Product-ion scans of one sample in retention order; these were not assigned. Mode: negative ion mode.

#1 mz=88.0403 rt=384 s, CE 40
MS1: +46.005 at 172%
53.0889 2
88.0405 100

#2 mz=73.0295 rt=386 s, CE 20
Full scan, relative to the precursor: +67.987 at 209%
59.4675 100

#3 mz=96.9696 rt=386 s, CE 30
78.9591 100
96.9698 62

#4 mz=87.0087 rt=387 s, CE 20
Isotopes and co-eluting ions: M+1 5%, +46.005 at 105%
83.8687 5
87.0090 100

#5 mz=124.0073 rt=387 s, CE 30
79.9577 30
124.0072 100

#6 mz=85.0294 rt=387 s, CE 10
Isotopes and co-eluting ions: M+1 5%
84.9514 11
84.9907 100
85.0044 80
85.0296 54

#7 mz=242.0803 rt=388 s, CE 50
59.0139 7
78.9592 9
201.0713 47
202.0788 100
203.0866 98

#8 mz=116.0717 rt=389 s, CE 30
99.9259 85
116.0719 100

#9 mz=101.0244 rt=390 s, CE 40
51.9873 93
101.0243 100

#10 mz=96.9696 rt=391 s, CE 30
78.9591 100
96.9699 74

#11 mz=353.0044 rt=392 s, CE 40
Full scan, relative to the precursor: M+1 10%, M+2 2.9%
78.9592 94
96.9695 42
110.9857 13
201.0721 41
202.0788 100
203.0868 87
241.0125 15
255.0295 12
259.0234 10
353.0042 41

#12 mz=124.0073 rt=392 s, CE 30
79.9576 27
124.0073 100

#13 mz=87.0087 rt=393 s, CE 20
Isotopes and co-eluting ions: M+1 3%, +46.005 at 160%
51.2063 8
51.5757 6
53.5423 6
71.6607 6
87.0091 100

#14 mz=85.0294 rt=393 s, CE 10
84.9510 18
84.9907 100
85.0043 86
85.0295 34

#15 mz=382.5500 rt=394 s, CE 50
78.9595 7
201.0720 50
202.0567 3
202.0788 100
203.0871 89

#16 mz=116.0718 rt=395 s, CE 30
99.9258 44
116.0718 100

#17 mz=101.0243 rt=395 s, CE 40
57.0346 100

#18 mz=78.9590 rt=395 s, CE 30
51.0689 1
78.9591 100

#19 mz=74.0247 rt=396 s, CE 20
74.0248 100

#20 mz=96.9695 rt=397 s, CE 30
78.9591 100
96.9698 66

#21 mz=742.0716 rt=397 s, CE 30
78.9595 5
201.0717 47
202.0788 100
203.0872 80
620.0083 4

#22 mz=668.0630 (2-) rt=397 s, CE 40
201.0713 9
202.0788 28
203.0870 22
216.9706 9
232.9541 22
233.9519 100
265.9237 13
361.9967 10
362.9948 64
668.0640 51

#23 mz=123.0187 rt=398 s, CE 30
52.5227 37
59.7721 39
66.1702 41
79.9576 100
83.3509 34
102.6754 38

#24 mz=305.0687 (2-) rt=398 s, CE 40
74.0248 33
99.0563 25
128.0354 88
143.0463 100
179.0465 24
201.0711 22
202.0788 51
203.0868 43
210.0882 21
272.0889 41

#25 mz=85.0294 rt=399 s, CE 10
84.9517 6
84.9908 100
85.0045 86
85.0296 85

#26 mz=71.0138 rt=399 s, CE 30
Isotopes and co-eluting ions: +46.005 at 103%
57.3643 13
71.0138 100

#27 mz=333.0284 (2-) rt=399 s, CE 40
115.9109 22
128.0354 100
184.9326 31
201.0714 26
202.0788 64
203.0869 62
216.9702 39
232.9536 80
233.9514 23
304.0614 22

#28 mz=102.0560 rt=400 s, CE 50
63.4819 45
102.0564 100

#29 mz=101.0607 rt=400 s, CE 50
57.0349 21
101.0608 100

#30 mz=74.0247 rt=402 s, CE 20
59.1616 3
69.8361 2
74.0248 100

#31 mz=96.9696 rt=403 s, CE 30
78.9591 100
93.0701 2
96.9698 68

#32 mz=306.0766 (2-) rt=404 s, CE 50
58.0301 6
74.0250 7
99.0570 5
128.0358 13
143.0462 17
201.0719 45
202.0542 4
202.0788 100
203.0872 84
210.0895 5

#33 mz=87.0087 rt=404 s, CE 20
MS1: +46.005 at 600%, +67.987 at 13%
76.8366 10
87.0092 100

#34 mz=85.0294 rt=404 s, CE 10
84.9512 14
84.9907 100
85.0043 73
85.0296 23

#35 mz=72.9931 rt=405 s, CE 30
58.3697 100

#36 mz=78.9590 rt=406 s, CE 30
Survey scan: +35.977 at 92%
78.9187 10
78.9590 100
79.0175 3

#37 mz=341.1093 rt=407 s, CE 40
182.8765 3
201.0713 47
202.0788 100
203.0866 89

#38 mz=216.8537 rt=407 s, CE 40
59.0139 77
99.9260 5
116.9286 80
174.9924 19
199.8512 100
201.0717 23
202.0788 44
203.0867 42
216.8539 71

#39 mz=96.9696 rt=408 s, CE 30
55.0329 2
78.9591 100
96.9699 64

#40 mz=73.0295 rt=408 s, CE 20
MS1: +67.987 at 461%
67.2184 100

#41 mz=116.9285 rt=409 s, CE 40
50.9774 2
66.0097 8
71.0899 2
74.0246 3
90.0098 23
100.9259 100

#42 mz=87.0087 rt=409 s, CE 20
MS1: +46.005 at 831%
87.0036 100
87.0091 34
87.0455 12

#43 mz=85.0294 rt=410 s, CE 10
84.9512 22
84.9907 100
85.0044 95
85.0296 14

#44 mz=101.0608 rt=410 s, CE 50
100.9260 18
100.9336 13
100.9462 100
101.0607 53

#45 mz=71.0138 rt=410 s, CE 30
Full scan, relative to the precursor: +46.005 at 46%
71.0141 100

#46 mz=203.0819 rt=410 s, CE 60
59.0139 100
63.0604 5
86.9391 10
111.1355 6
114.9715 5
130.9651 8
159.0339 5
201.0712 59

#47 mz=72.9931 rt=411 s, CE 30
72.9935 3
73.0295 100

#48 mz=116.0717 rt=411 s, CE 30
99.9258 100
116.0719 50

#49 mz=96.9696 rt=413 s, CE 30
57.8587 2
66.3093 2
69.4496 3
78.9591 100
96.9698 62

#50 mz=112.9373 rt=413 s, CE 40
68.9958 2
79.9574 12
112.9373 100

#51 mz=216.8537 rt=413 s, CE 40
59.0139 67
99.9264 5
116.9287 79
132.9821 2
174.9929 17
199.8514 100
201.0712 13
202.0788 30
203.0869 25
216.8541 71

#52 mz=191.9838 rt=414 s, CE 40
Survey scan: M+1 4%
59.0139 100
86.0333 3
87.0086 4
87.9829 3
96.9604 3
112.0124 9
132.9707 18
176.9604 10

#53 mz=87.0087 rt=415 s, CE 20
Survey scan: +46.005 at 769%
87.0036 100
87.0091 39
87.0452 9

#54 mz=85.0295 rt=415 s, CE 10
57.9936 22
85.0295 100

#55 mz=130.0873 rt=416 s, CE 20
61.7993 3
130.0874 100

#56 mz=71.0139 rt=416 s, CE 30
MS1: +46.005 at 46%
58.0773 19
71.0139 100

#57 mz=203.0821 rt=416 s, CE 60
59.0139 100
201.0718 61

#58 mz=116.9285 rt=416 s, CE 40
66.0098 3
90.0099 18
100.9259 100
116.9290 2

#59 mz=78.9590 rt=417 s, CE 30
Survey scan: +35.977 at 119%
50.7961 3
58.5341 3
78.9591 100

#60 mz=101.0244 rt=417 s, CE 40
65.6659 100

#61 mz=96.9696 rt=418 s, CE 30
56.0877 3
78.9591 100
96.9699 60

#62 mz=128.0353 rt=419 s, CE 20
97.0348 5
128.0354 100

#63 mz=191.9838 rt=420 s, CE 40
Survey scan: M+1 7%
59.0139 100
88.0124 3
88.9813 3
112.0125 4
132.9705 16
176.9607 12
180.9726 3

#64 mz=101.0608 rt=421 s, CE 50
84.9512 16
101.0608 100

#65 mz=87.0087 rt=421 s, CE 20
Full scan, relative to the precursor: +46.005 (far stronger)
87.0036 100
87.0092 31
87.0453 21

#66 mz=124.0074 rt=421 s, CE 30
79.9575 30
124.0076 100

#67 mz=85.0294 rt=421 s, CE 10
84.9513 29
84.9908 100
85.0045 94
85.0297 33

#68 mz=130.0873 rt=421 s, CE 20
56.5495 3
64.7284 3
79.0317 3
124.4839 4
130.0876 100

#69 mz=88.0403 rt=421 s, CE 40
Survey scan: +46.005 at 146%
58.7744 3
88.0404 100

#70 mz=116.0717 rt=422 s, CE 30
99.9259 100
116.0719 43

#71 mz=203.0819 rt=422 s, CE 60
59.0139 100
86.9749 5
103.9018 5
201.0709 55

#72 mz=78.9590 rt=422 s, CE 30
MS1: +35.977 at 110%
57.7232 3
61.2255 3
61.5281 3
78.9591 100

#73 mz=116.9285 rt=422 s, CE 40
56.0543 2
64.0069 3
66.0098 4
80.0530 2
90.0098 20
100.9260 100

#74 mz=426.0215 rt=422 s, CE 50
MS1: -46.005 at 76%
50.0773 3
78.9592 23
96.9602 4
134.0477 6
158.9262 5
201.0717 37
202.0788 100
203.0872 87
223.2059 4
350.1942 3

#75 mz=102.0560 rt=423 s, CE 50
57.5487 35
102.0561 100

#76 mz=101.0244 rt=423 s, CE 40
61.8592 100

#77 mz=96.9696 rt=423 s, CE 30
78.9591 100
96.9699 78

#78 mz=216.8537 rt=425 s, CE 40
59.0138 45
99.9260 4
116.9285 80
174.9926 13
199.8510 100
201.0713 8
202.0788 17
203.0866 16
216.8537 68

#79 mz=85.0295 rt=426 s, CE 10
65.9043 22
85.0294 100

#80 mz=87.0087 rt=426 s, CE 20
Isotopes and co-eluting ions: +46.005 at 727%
52.9925 33
57.9962 33
84.0192 32
87.0091 100

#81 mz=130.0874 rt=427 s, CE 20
92.6144 3
104.4845 3
106.3550 3
130.0874 100

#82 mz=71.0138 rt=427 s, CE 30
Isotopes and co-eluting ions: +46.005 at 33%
65.7648 18
71.0138 100

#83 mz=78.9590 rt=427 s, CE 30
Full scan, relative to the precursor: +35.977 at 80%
78.9190 11
78.9591 100

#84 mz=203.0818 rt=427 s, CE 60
59.0139 100
141.0671 4
143.8922 5
160.8929 7
201.0717 46

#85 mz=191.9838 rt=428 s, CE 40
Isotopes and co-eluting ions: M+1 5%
59.0139 100
112.0124 5
125.9824 3
132.9704 20
176.9606 10

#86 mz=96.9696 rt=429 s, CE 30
78.9591 100
96.9698 76

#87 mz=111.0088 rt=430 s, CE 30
67.0189 41
111.0093 100

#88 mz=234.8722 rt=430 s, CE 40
59.0139 100
87.9829 3
131.9728 7
156.8951 3
175.9627 6
201.0713 4
202.0788 9
203.0869 8
216.8611 2
234.8724 22

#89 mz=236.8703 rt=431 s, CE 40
59.0138 100
60.0172 8
116.9285 18
133.9680 6
158.8931 5
177.9580 4
201.0713 4
202.0788 11
203.0866 9
236.8704 35

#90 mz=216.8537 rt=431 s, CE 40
59.0139 39
99.9264 4
116.9287 74
174.9927 11
199.8513 100
201.0716 8
202.0788 19
203.0870 14
216.8540 64

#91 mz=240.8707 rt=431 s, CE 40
59.0138 4
160.8927 1
162.8936 14
201.0712 5
202.0566 1
202.0788 11
203.0870 10
222.8605 1
240.8710 100

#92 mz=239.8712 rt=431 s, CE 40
59.0137 1
117.9284 1
160.8933 2
161.8943 12
197.9799 1
201.0714 11
202.0788 27
203.0868 26
221.8608 7
239.8714 100

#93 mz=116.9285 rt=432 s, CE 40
56.9925 2
66.0097 5
90.0099 18
100.9260 100

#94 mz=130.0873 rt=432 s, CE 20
52.0680 3
95.9041 3
130.0875 100

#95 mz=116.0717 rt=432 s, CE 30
99.9258 100
116.0718 43

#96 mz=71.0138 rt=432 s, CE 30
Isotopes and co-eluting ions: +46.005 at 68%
50.2244 29
71.0141 100

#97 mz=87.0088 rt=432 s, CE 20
50.9963 36
74.9191 34
83.1066 37
87.0092 100

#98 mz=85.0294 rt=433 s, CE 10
57.9932 33
85.0296 100

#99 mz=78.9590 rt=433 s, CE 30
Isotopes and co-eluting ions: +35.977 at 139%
78.9190 18
78.9591 100

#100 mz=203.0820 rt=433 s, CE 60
59.0140 100
68.0519 5
130.9652 7
160.8931 16
183.1780 6
201.0715 53

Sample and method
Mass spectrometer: Thermo Orbitrap Exploris 120
This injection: run type: pooled QC; material: Colon; chromatography: HILIC; Premier ZHILIC column (2.1 × 100 mm, 1.7 μm)
Title: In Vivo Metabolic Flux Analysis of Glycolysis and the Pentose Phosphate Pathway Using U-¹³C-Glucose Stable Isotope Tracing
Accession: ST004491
